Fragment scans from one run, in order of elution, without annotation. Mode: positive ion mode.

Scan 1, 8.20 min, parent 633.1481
223.064 -- 80
225.050 -- 114
287.001 -- 84
299.061 -- 122
301.059 -- 116
355.065 -- 117
357.066 -- 176
358.070 -- 83
361.031 -- 97
633.150 -- 1000

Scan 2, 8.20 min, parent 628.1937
223.062 -- 854
224.065 -- 181
225.042 -- 550
285.013 -- 590
299.061 -- 1000
303.023 -- 195
355.069 -- 996
356.070 -- 497
359.031 -- 341
371.100 -- 200

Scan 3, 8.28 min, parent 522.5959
267.266 -- 36
268.266 -- 67
268.298 -- 63
269.241 -- 36
270.319 -- 99
272.290 -- 35
296.326 -- 127
506.565 -- 67
520.579 -- 71
522.595 -- 1000

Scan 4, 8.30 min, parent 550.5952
165.135 -- 48
267.261 -- 89
268.267 -- 66
282.323 -- 53
284.330 -- 73
296.330 -- 617
297.334 -- 74
300.321 -- 77
534.592 -- 169
550.594 -- 1000

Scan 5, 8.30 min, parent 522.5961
212.237 -- 38
249.237 -- 33
267.268 -- 56
268.225 -- 33
270.313 -- 64
279.116 -- 43
296.342 -- 40
300.324 -- 35
520.587 -- 147
522.595 -- 1000

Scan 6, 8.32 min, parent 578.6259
256.304 -- 67
268.271 -- 69
270.314 -- 72
271.323 -- 67
295.296 -- 124
324.361 -- 158
326.381 -- 99
364.096 -- 65
576.623 -- 97
578.626 -- 1000

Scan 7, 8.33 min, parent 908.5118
104.114 -- 65
121.104 -- 69
146.987 -- 55
283.023 -- 149
305.980 -- 1000
306.981 -- 165
307.979 -- 72
781.597 -- 308
782.598 -- 95
908.515 -- 102

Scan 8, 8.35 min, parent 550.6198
97.108 -- 42
184.889 -- 41
267.273 -- 120
282.311 -- 42
283.318 -- 39
294.318 -- 48
296.332 -- 227
534.606 -- 71
548.610 -- 102
550.626 -- 1000

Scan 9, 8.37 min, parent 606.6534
267.263 -- 89
270.318 -- 30
296.336 -- 40
297.337 -- 44
298.312 -- 28
323.331 -- 83
352.393 -- 43
604.615 -- 26
604.642 -- 44
606.654 -- 1000

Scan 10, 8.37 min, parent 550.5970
267.266 -- 343
268.277 -- 183
270.307 -- 98
284.347 -- 101
296.330 -- 1000
297.331 -- 106
298.305 -- 163
300.332 -- 175
534.595 -- 162
548.610 -- 244

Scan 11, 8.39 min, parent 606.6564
241.202 -- 35
267.267 -- 43
296.334 -- 74
323.333 -- 35
352.396 -- 34
353.396 -- 42
354.369 -- 32
590.665 -- 52
604.630 -- 47
606.655 -- 1000

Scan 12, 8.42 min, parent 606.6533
267.265 -- 99
268.273 -- 32
283.324 -- 41
296.333 -- 70
323.336 -- 50
352.393 -- 71
590.647 -- 30
604.641 -- 40
604.679 -- 39
606.652 -- 1000

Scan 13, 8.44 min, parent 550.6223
267.267 -- 141
268.279 -- 60
284.338 -- 68
296.333 -- 287
298.313 -- 75
324.359 -- 47
534.593 -- 68
548.598 -- 49
548.635 -- 45
550.625 -- 1000

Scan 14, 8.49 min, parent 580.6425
156.106 -- 58
167.046 -- 63
174.914 -- 86
267.266 -- 60
270.290 -- 61
296.327 -- 141
324.367 -- 169
325.372 -- 63
578.626 -- 1000
580.642 -- 966

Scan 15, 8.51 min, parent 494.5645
151.079 -- 40
186.894 -- 46
187.036 -- 40
265.144 -- 37
268.292 -- 46
285.331 -- 45
300.326 -- 231
464.517 -- 39
492.557 -- 39
494.563 -- 1000

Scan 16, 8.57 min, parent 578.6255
267.267 -- 72
268.303 -- 55
270.313 -- 82
296.324 -- 123
324.268 -- 49
324.357 -- 93
326.382 -- 107
352.389 -- 67
576.650 -- 134
578.621 -- 1000

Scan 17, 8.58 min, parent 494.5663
142.163 -- 43
178.111 -- 36
205.093 -- 41
242.280 -- 40
268.306 -- 55
300.328 -- 145
301.323 -- 43
477.256 -- 36
492.546 -- 91
494.563 -- 1000

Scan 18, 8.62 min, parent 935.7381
171.122 -- 111
277.221 -- 120
525.353 -- 142
601.508 -- 154
725.508 -- 116
766.532 -- 121
807.525 -- 126
807.609 -- 1000
808.620 -- 470
809.620 -- 289

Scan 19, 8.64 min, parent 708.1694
167.058 -- 96
224.069 -- 112
227.040 -- 181
287.002 -- 168
299.061 -- 106
301.083 -- 118
357.065 -- 171
358.072 -- 107
361.037 -- 129
708.167 -- 1000

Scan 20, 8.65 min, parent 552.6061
267.269 -- 157
282.279 -- 76
296.258 -- 135
296.330 -- 362
297.327 -- 136
298.347 -- 84
300.323 -- 72
338.372 -- 93
550.621 -- 1000
552.604 -- 703

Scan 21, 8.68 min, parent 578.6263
107.095 -- 69
268.299 -- 94
270.317 -- 182
296.328 -- 104
297.348 -- 61
324.365 -- 113
326.378 -- 93
327.371 -- 92
576.648 -- 170
578.629 -- 1000

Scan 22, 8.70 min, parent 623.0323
331.953 -- 110
393.970 -- 203
413.977 -- 168
455.988 -- 179
475.993 -- 217
477.989 -- 399
540.006 -- 1000
541.009 -- 112
558.014 -- 333
623.033 -- 847

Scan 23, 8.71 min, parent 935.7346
95.092 -- 138
164.011 -- 380
517.338 -- 135
525.371 -- 126
597.374 -- 142
807.611 -- 1000
808.616 -- 591
809.630 -- 354
810.613 -- 135
935.734 -- 263

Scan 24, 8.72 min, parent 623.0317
331.951 -- 131
393.970 -- 288
413.977 -- 145
415.972 -- 159
455.987 -- 218
475.993 -- 256
477.989 -- 423
540.006 -- 1000
558.016 -- 364
623.031 -- 866

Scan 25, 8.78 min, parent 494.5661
233.112 -- 83
240.274 -- 67
242.283 -- 89
247.130 -- 65
269.289 -- 65
270.314 -- 67
300.325 -- 527
316.835 -- 128
492.559 -- 122
494.567 -- 1000

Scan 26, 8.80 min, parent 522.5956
239.238 -- 56
268.304 -- 57
270.315 -- 67
272.309 -- 49
296.339 -- 65
418.326 -- 38
449.241 -- 35
506.557 -- 42
520.580 -- 86
522.595 -- 1000

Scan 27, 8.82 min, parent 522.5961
184.071 -- 44
239.257 -- 37
256.304 -- 45
270.318 -- 44
271.309 -- 36
284.331 -- 47
296.323 -- 56
519.562 -- 45
520.582 -- 56
522.598 -- 1000

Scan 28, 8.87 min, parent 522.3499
176.068 -- 260
195.103 -- 266
259.244 -- 250
270.316 -- 796
279.195 -- 332
282.318 -- 253
284.329 -- 303
296.333 -- 730
356.386 -- 326
520.587 -- 1000

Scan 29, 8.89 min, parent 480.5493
173.020 -- 17
184.086 -- 17
187.120 -- 16
228.267 -- 33
254.055 -- 29
256.297 -- 52
309.110 -- 23
328.358 -- 146
329.358 -- 33
480.549 -- 1000

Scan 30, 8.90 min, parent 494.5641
223.086 -- 51
226.892 -- 61
240.276 -- 53
270.316 -- 93
300.324 -- 413
301.333 -- 51
318.791 -- 67
336.802 -- 86
492.551 -- 66
494.563 -- 1000

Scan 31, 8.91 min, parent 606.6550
109.106 -- 34
267.277 -- 41
296.331 -- 79
323.321 -- 57
324.332 -- 33
340.393 -- 38
352.390 -- 74
354.374 -- 35
590.677 -- 40
606.658 -- 1000

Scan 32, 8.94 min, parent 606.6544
267.269 -- 49
268.270 -- 52
282.313 -- 40
296.324 -- 57
323.330 -- 63
324.335 -- 49
356.382 -- 42
590.667 -- 62
604.674 -- 53
606.656 -- 1000

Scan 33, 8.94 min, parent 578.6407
267.270 -- 339
284.343 -- 275
296.332 -- 292
324.295 -- 383
324.355 -- 888
326.386 -- 268
327.382 -- 264
562.620 -- 593
576.606 -- 369
576.638 -- 1000

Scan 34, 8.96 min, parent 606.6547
267.272 -- 60
284.328 -- 29
296.328 -- 114
297.325 -- 79
323.331 -- 62
352.392 -- 103
590.633 -- 39
590.660 -- 41
604.655 -- 63
606.653 -- 1000

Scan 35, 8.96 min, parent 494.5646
121.105 -- 61
190.906 -- 39
237.877 -- 36
282.316 -- 89
298.287 -- 35
300.326 -- 421
301.325 -- 109
338.374 -- 38
381.796 -- 60
494.565 -- 1000

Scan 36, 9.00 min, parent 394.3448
134.099 -- 197
149.027 -- 47
184.078 -- 30
219.137 -- 30
234.038 -- 30
322.234 -- 38
323.274 -- 38
377.193 -- 44
379.330 -- 33
394.345 -- 1000

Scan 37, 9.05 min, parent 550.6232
267.269 -- 108
270.315 -- 55
284.328 -- 71
296.327 -- 200
297.323 -- 61
298.351 -- 34
300.322 -- 28
534.593 -- 27
548.612 -- 141
550.626 -- 1000

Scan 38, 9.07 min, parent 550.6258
267.273 -- 144
284.328 -- 120
296.295 -- 80
296.331 -- 266
298.338 -- 56
300.336 -- 61
356.389 -- 100
534.593 -- 61
548.604 -- 76
550.624 -- 1000

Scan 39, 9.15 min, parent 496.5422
226.889 -- 104
242.276 -- 96
262.852 -- 171
282.310 -- 102
300.327 -- 815
301.325 -- 211
318.769 -- 76
318.800 -- 84
336.793 -- 83
494.564 -- 1000

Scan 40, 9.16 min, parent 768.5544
97.104 -- 108
120.972 -- 280
164.010 -- 1000
184.071 -- 127
265.249 -- 79
605.549 -- 319
606.547 -- 85
627.525 -- 159
627.552 -- 152
768.551 -- 216

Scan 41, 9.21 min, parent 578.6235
268.295 -- 94
270.320 -- 95
280.258 -- 113
282.276 -- 105
296.335 -- 71
324.284 -- 129
326.374 -- 214
327.380 -- 81
576.636 -- 177
578.630 -- 1000

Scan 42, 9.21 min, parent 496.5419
166.134 -- 62
254.286 -- 63
285.175 -- 62
300.325 -- 1000
301.330 -- 251
318.797 -- 84
336.818 -- 75
354.822 -- 68
494.514 -- 75
494.573 -- 684

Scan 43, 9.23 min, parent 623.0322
331.954 -- 127
393.970 -- 212
415.973 -- 116
455.986 -- 177
475.994 -- 242
477.990 -- 392
540.004 -- 1000
541.009 -- 114
558.017 -- 331
623.032 -- 932

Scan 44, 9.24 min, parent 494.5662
224.241 -- 51
240.228 -- 49
285.327 -- 77
300.326 -- 840
301.326 -- 182
309.826 -- 51
381.789 -- 49
426.799 -- 93
492.554 -- 86
494.565 -- 1000

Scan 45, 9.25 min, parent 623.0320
331.953 -- 140
393.970 -- 267
413.975 -- 177
415.972 -- 159
455.986 -- 226
475.992 -- 275
477.988 -- 414
540.005 -- 1000
558.017 -- 274
623.030 -- 820

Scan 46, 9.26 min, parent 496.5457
192.073 -- 68
288.835 -- 70
289.797 -- 71
300.323 -- 789
301.330 -- 299
318.789 -- 78
338.380 -- 87
354.811 -- 128
494.519 -- 139
494.560 -- 1000

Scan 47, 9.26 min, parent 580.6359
123.119 -- 98
281.294 -- 81
282.286 -- 168
295.267 -- 75
296.334 -- 94
301.345 -- 83
324.361 -- 104
325.360 -- 156
578.652 -- 761
580.639 -- 1000

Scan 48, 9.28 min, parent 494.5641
270.311 -- 110
282.316 -- 70
300.326 -- 493
301.326 -- 124
318.801 -- 106
336.794 -- 72
354.813 -- 86
381.796 -- 87
492.557 -- 69
494.562 -- 1000

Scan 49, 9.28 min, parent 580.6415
256.298 -- 109
268.299 -- 134
282.267 -- 130
295.294 -- 98
296.329 -- 170
300.323 -- 93
341.325 -- 101
352.384 -- 166
578.652 -- 1000
580.639 -- 832

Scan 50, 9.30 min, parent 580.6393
198.086 -- 83
268.285 -- 81
295.292 -- 128
296.331 -- 96
300.321 -- 91
324.367 -- 90
517.460 -- 84
578.629 -- 773
578.658 -- 924
580.634 -- 1000

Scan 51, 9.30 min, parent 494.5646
240.267 -- 64
284.326 -- 68
300.324 -- 1000
301.327 -- 130
336.805 -- 103
354.810 -- 49
381.802 -- 99
426.798 -- 65
492.547 -- 135
494.562 -- 920

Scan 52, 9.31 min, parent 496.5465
226.893 -- 113
258.273 -- 75
282.316 -- 92
291.162 -- 66
300.323 -- 1000
301.323 -- 209
308.801 -- 109
318.792 -- 82
363.789 -- 69
494.567 -- 709

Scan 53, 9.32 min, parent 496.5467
109.103 -- 71
162.897 -- 80
226.894 -- 165
282.317 -- 186
300.327 -- 1000
301.327 -- 95
326.826 -- 98
343.825 -- 81
408.801 -- 87
494.567 -- 822

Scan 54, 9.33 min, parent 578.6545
268.298 -- 145
270.290 -- 89
270.318 -- 209
284.326 -- 117
296.330 -- 215
312.359 -- 128
324.362 -- 239
562.626 -- 138
576.645 -- 209
578.659 -- 1000

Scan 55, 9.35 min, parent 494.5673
157.030 -- 67
171.015 -- 64
240.232 -- 102
300.326 -- 600
301.327 -- 174
318.796 -- 121
319.797 -- 96
336.804 -- 182
354.817 -- 139
494.568 -- 1000

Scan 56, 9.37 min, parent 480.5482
198.182 -- 24
228.266 -- 23
256.298 -- 42
282.275 -- 27
310.344 -- 69
328.354 -- 467
329.358 -- 56
356.389 -- 88
391.737 -- 24
480.546 -- 1000

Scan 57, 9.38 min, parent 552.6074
95.092 -- 86
109.091 -- 48
282.311 -- 63
284.337 -- 69
296.332 -- 382
297.332 -- 92
300.330 -- 77
356.392 -- 124
550.628 -- 1000
552.605 -- 604

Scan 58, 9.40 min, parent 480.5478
102.126 -- 26
256.300 -- 35
284.336 -- 40
289.180 -- 21
310.341 -- 92
326.349 -- 31
328.357 -- 485
329.361 -- 50
356.388 -- 41
480.547 -- 1000

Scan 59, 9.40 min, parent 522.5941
172.040 -- 39
239.238 -- 37
267.273 -- 39
268.298 -- 71
270.325 -- 53
271.319 -- 38
284.328 -- 35
296.319 -- 47
520.572 -- 94
522.594 -- 1000

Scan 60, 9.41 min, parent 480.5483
123.122 -- 20
221.113 -- 19
258.179 -- 18
282.307 -- 29
284.333 -- 21
310.350 -- 21
328.356 -- 368
329.363 -- 50
356.384 -- 30
480.552 -- 1000

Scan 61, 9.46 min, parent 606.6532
267.274 -- 51
296.331 -- 133
323.322 -- 50
326.382 -- 43
352.388 -- 119
590.650 -- 46
590.699 -- 35
603.447 -- 47
604.655 -- 69
606.655 -- 1000

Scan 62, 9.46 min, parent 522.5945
123.080 -- 33
184.975 -- 33
239.227 -- 62
253.144 -- 32
256.304 -- 34
268.305 -- 96
296.330 -- 38
328.359 -- 94
520.577 -- 137
522.593 -- 1000

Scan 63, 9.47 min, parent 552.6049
267.268 -- 153
284.323 -- 114
296.331 -- 343
297.332 -- 103
300.325 -- 83
338.379 -- 85
356.390 -- 177
534.584 -- 121
550.625 -- 1000
552.603 -- 585

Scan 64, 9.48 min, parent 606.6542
267.267 -- 121
284.340 -- 61
296.332 -- 257
300.324 -- 40
340.389 -- 58
352.335 -- 42
352.389 -- 67
353.398 -- 61
604.652 -- 99
606.654 -- 1000

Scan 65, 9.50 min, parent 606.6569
267.266 -- 75
282.315 -- 59
284.323 -- 39
296.333 -- 191
298.314 -- 35
324.328 -- 40
338.381 -- 34
352.393 -- 138
590.658 -- 59
606.655 -- 1000

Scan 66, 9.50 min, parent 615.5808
115.079 -- 50
135.086 -- 103
166.101 -- 49
177.091 -- 56
197.110 -- 44
284.799 -- 55
312.332 -- 66
359.027 -- 43
613.353 -- 51
615.576 -- 1000

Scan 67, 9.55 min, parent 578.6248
97.110 -- 69
270.311 -- 63
295.301 -- 142
296.332 -- 83
324.358 -- 115
326.378 -- 197
352.386 -- 76
562.632 -- 72
576.642 -- 140
578.627 -- 1000

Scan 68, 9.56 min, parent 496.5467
132.143 -- 73
282.311 -- 115
300.327 -- 853
301.331 -- 82
326.816 -- 72
336.805 -- 216
363.805 -- 77
381.805 -- 141
383.801 -- 80
494.566 -- 1000

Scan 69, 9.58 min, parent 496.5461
277.152 -- 93
296.331 -- 127
300.328 -- 919
301.328 -- 164
318.791 -- 157
338.379 -- 135
354.812 -- 142
363.788 -- 126
381.809 -- 90
494.568 -- 1000

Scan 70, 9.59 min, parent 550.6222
267.273 -- 160
270.317 -- 89
272.293 -- 56
284.333 -- 96
296.330 -- 331
300.326 -- 101
356.389 -- 133
548.579 -- 51
548.628 -- 104
550.625 -- 1000

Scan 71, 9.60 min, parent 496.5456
226.900 -- 116
284.327 -- 100
296.329 -- 99
300.284 -- 94
300.328 -- 630
301.333 -- 122
336.796 -- 190
354.809 -- 196
426.802 -- 91
494.567 -- 1000

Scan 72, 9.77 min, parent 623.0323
331.952 -- 173
393.969 -- 336
413.981 -- 168
455.983 -- 246
475.994 -- 250
477.988 -- 376
540.005 -- 1000
558.016 -- 389
620.703 -- 210
623.031 -- 816

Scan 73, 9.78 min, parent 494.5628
300.325 -- 591
301.325 -- 66
318.788 -- 70
336.799 -- 62
338.380 -- 120
354.809 -- 75
366.407 -- 58
416.787 -- 68
426.790 -- 64
494.565 -- 1000

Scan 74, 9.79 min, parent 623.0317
393.971 -- 212
413.974 -- 201
455.986 -- 240
475.993 -- 191
477.988 -- 421
540.005 -- 1000
541.006 -- 143
558.016 -- 344
620.704 -- 182
623.032 -- 891

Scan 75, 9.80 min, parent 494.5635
226.894 -- 65
270.313 -- 70
300.322 -- 451
336.808 -- 77
338.379 -- 101
363.791 -- 73
408.798 -- 65
426.786 -- 101
492.553 -- 90
494.563 -- 1000

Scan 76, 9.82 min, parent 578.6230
256.297 -- 66
268.296 -- 115
270.311 -- 67
296.336 -- 101
300.322 -- 55
324.370 -- 66
325.371 -- 51
575.409 -- 58
576.647 -- 134
578.624 -- 1000

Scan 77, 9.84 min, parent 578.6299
256.295 -- 103
270.309 -- 112
295.293 -- 75
296.303 -- 104
296.331 -- 113
300.319 -- 59
324.366 -- 75
327.382 -- 99
576.643 -- 171
578.621 -- 1000

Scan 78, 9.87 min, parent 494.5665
242.279 -- 67
256.298 -- 58
300.331 -- 210
301.324 -- 79
309.815 -- 83
318.789 -- 145
336.801 -- 114
338.374 -- 174
354.808 -- 81
494.563 -- 1000

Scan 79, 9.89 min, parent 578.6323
239.235 -- 729
268.297 -- 376
270.321 -- 638
300.321 -- 466
300.349 -- 561
324.352 -- 1000
325.375 -- 521
326.375 -- 606
576.635 -- 489
576.679 -- 525

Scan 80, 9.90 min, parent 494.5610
300.321 -- 316
318.801 -- 115
336.801 -- 107
338.378 -- 219
339.377 -- 101
354.811 -- 74
363.787 -- 76
408.454 -- 90
408.791 -- 69
494.566 -- 1000

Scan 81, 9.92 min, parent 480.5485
176.064 -- 15
193.080 -- 20
244.266 -- 23
256.309 -- 15
257.303 -- 24
328.357 -- 292
329.367 -- 27
345.166 -- 16
356.384 -- 22
480.551 -- 1000

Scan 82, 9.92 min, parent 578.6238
268.293 -- 117
270.319 -- 80
295.303 -- 99
296.331 -- 129
300.324 -- 107
324.364 -- 85
326.389 -- 77
562.633 -- 75
576.655 -- 133
578.630 -- 1000

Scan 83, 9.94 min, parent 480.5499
148.006 -- 19
163.073 -- 20
256.296 -- 52
284.330 -- 23
310.343 -- 47
328.356 -- 218
329.370 -- 19
338.364 -- 18
356.392 -- 30
480.548 -- 1000

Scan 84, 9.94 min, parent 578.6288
239.238 -- 494
267.268 -- 650
270.313 -- 933
282.275 -- 606
282.320 -- 506
296.334 -- 884
300.329 -- 872
324.355 -- 717
326.371 -- 1000
576.633 -- 806

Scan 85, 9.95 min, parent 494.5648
300.327 -- 377
326.815 -- 91
328.375 -- 79
336.805 -- 79
338.381 -- 169
387.814 -- 79
408.783 -- 78
409.451 -- 75
415.816 -- 92
494.563 -- 1000

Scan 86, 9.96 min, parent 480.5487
133.980 -- 18
228.268 -- 23
282.314 -- 22
284.328 -- 28
310.347 -- 30
328.356 -- 203
329.366 -- 36
343.190 -- 19
356.391 -- 45
480.549 -- 1000

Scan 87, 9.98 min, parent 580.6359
239.237 -- 99
267.268 -- 150
268.299 -- 91
296.333 -- 215
313.364 -- 75
324.360 -- 102
325.367 -- 92
562.626 -- 133
578.651 -- 1000
580.642 -- 784

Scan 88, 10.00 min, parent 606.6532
209.113 -- 42
237.104 -- 42
267.268 -- 47
284.319 -- 51
296.322 -- 129
298.320 -- 49
323.340 -- 42
352.392 -- 81
604.638 -- 53
606.655 -- 1000

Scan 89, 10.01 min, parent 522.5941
261.103 -- 38
268.264 -- 67
268.302 -- 124
270.315 -- 100
282.314 -- 76
296.333 -- 47
328.355 -- 41
356.386 -- 39
520.587 -- 98
522.595 -- 1000

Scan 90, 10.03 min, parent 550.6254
267.261 -- 74
268.274 -- 87
284.332 -- 76
296.334 -- 199
297.335 -- 126
299.351 -- 54
300.324 -- 59
356.390 -- 93
548.622 -- 122
550.627 -- 1000

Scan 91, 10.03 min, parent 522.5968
148.988 -- 53
183.175 -- 63
268.295 -- 103
270.314 -- 82
271.320 -- 51
296.324 -- 89
297.339 -- 75
328.358 -- 124
520.580 -- 75
522.596 -- 1000

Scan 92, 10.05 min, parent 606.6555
111.120 -- 39
282.317 -- 37
285.011 -- 41
296.326 -- 73
297.340 -- 72
323.331 -- 37
352.388 -- 91
590.648 -- 38
604.676 -- 41
606.652 -- 1000

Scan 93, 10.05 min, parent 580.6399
267.265 -- 96
268.298 -- 66
296.331 -- 129
300.324 -- 71
301.328 -- 68
325.364 -- 69
352.396 -- 80
562.623 -- 82
578.653 -- 1000
580.634 -- 953

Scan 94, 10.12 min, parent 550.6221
267.267 -- 161
268.275 -- 91
272.295 -- 55
296.328 -- 238
298.352 -- 67
300.325 -- 148
338.372 -- 63
356.380 -- 112
548.608 -- 74
550.624 -- 1000

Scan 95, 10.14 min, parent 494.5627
240.269 -- 55
242.283 -- 118
296.331 -- 50
300.324 -- 141
316.793 -- 51
338.374 -- 197
339.380 -- 53
379.805 -- 54
492.545 -- 96
494.563 -- 1000

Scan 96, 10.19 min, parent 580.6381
165.161 -- 64
282.283 -- 152
296.326 -- 94
300.339 -- 75
326.336 -- 57
352.402 -- 133
563.613 -- 59
577.653 -- 134
578.636 -- 1000
580.638 -- 691

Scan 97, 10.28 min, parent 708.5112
439.202 -- 229
495.265 -- 1000
496.268 -- 360
551.326 -- 951
552.330 -- 355
553.331 -- 69
607.391 -- 807
608.394 -- 320
663.454 -- 458
664.459 -- 237

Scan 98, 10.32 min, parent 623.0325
331.955 -- 177
393.969 -- 390
413.978 -- 208
455.989 -- 228
475.996 -- 255
477.992 -- 250
540.004 -- 867
558.013 -- 231
620.709 -- 497
623.031 -- 1000

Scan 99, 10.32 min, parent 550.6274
111.124 -- 54
267.267 -- 129
268.265 -- 65
282.311 -- 51
284.331 -- 52
296.334 -- 232
338.382 -- 65
356.385 -- 119
548.614 -- 135
550.630 -- 1000

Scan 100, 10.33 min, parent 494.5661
284.326 -- 85
300.320 -- 86
336.808 -- 118
338.381 -- 220
343.808 -- 64
354.814 -- 50
408.460 -- 95
444.809 -- 50
492.549 -- 66
494.569 -- 1000

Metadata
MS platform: maXis
Run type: pooled QC
Study: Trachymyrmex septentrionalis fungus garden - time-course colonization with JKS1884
